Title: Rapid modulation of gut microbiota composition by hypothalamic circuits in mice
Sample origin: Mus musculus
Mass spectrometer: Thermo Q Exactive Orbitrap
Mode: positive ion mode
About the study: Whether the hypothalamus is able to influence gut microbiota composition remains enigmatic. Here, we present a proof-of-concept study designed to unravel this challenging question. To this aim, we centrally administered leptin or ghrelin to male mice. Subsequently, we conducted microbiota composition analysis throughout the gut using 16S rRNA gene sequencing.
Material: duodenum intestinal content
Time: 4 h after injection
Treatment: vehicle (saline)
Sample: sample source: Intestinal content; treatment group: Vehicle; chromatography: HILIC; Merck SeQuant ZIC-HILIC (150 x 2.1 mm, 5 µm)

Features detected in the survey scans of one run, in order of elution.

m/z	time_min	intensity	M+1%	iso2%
118.0904	13.88	5.8e4	-	-
126.0549	13.93	1.7e6	-	-
193.0819	13.93	7.0e5	-	-
234.1083	13.93	6.9e5	-	-
87.0440	13.93	1.5e5	-	-
83.0494	13.93	1.3e5	-	-
138.1157	13.93	1.1e5	-	-
73.0842	13.93	5.3e4	-	-
134.1086	13.93	4.5e4	-	-
303.1449	13.99	2.6e5	-	-
345.2494	13.99	2.0e5	-	-
245.1857	13.99	1.7e5	-	-
294.1290	13.99	5.4e4	-	-
123.0552	14.04	1.0e6	-	-
340.1976	14.04	2.6e5	-	-
107.9669	14.04	1.9e5	-	-
425.2507	14.04	1.5e5	-	-
348.0699	14.04	1.1e5	-	-
302.2183	14.04	1.0e5	-	-
90.9766	14.04	9.5e4	-	-
142.9480	14.04	7.2e4	-	-
152.0220	14.04	6.4e4	-	-
92.0369	14.04	4.9e4	-	-
124.1001	14.09	1.3e6	-	-
144.9821	14.09	1.1e6	-	-
359.2648	14.09	6.4e5	16	-
387.2711	14.09	2.7e5	-	-
470.3086	14.09	1.5e5	-	-
90.0578	14.09	1.5e5	-	-
142.0264	14.09	1.5e5	-	-
391.2360	14.09	1.0e5	-	-
156.0655	14.09	7.7e4	-	-
148.9934	14.09	7.3e4	-	-
255.1337	14.09	7.2e4	-	-
181.1334	14.09	6.0e4	-	-
229.1182	14.09	5.5e4	-	-
210.1124	14.09	5.3e4	-	-
123.0971	14.09	5.3e4	-	-
80.9479	14.09	5.2e4	-	-
103.0543	14.09	4.6e4	-	-
166.1226	14.09	4.1e4	-	-
295.2266	14.09	3.9e4	-	-
104.0529	14.09	3.7e4	-	-
214.1437	14.09	3.5e4	-	-
227.1249	14.15	6.0e5	-	-
460.3126	14.15	3.8e5	-	-
689.2107	14.15	1.9e5	30	-
685.2588	14.15	1.7e5	-	-
375.2599	14.15	8.5e4	-	-
145.0495	14.15	6.6e4	-	-
166.0806	14.15	5.8e4	-	-
170.1175	14.15	5.4e4	-	-
198.0971	14.15	4.0e4	-	-
164.1070	14.15	3.8e4	-	-
203.1178	14.15	3.5e4	-	-
302.1657	14.15	3.5e4	-	-
111.0441	14.20	1.2e6	-	-
141.1134	14.20	8.3e5	-	-
122.0964	14.20	6.3e5	13	-
121.0648	14.20	5.1e5	9	-
441.2454	14.20	4.5e5	-	-
110.0601	14.20	3.8e5	-	-
456.2924	14.20	1.8e5	-	-
75.0571	14.20	1.7e5	-	-
140.0705	14.20	1.6e5	-	-
132.1067	14.20	1.4e5	-	-
168.0654	14.20	1.3e5	-	-
231.1701	14.20	1.0e5	-	-
142.0611	14.20	9.5e4	-	-
129.0546	14.20	9.4e4	-	-
217.1545	14.20	8.8e4	-	-
486.3031	14.20	7.8e4	-	-
388.3053	14.20	7.6e4	-	-
73.0761	14.20	7.4e4	-	-
216.1228	14.20	7.3e4	-	-
138.0549	14.20	6.8e4	-	-
352.2957	14.20	6.8e4	-	-
190.1073	14.20	6.4e4	-	-
213.1232	14.20	6.1e4	-	-
193.0971	14.20	5.6e4	-	-
87.0998	14.20	5.6e4	-	-
118.0749	14.20	5.2e4	-	-
200.1280	14.20	5.1e4	-	-
174.1125	14.20	4.9e4	-	-
188.1280	14.20	4.6e4	-	-
160.1332	14.20	4.6e4	-	-
131.1203	14.20	4.0e4	-	-
114.0704	14.26	5.0e5	-	-
147.0784	14.26	1.4e5	-	-
226.0120	14.26	8.5e4	-	-
127.0389	14.26	8.3e4	-	-
209.9460	14.26	7.6e4	-	-
228.1955	14.26	7.3e4	-	-
137.0652	14.26	5.8e4	-	-
158.9640	14.26	5.1e4	-	-
181.0899	14.26	5.1e4	-	-
178.0862	14.26	4.3e4	-	-
139.0978	14.26	3.9e4	-	-
684.2555	14.31	4.7e5	-	-
67.0418	14.31	4.1e5	-	-
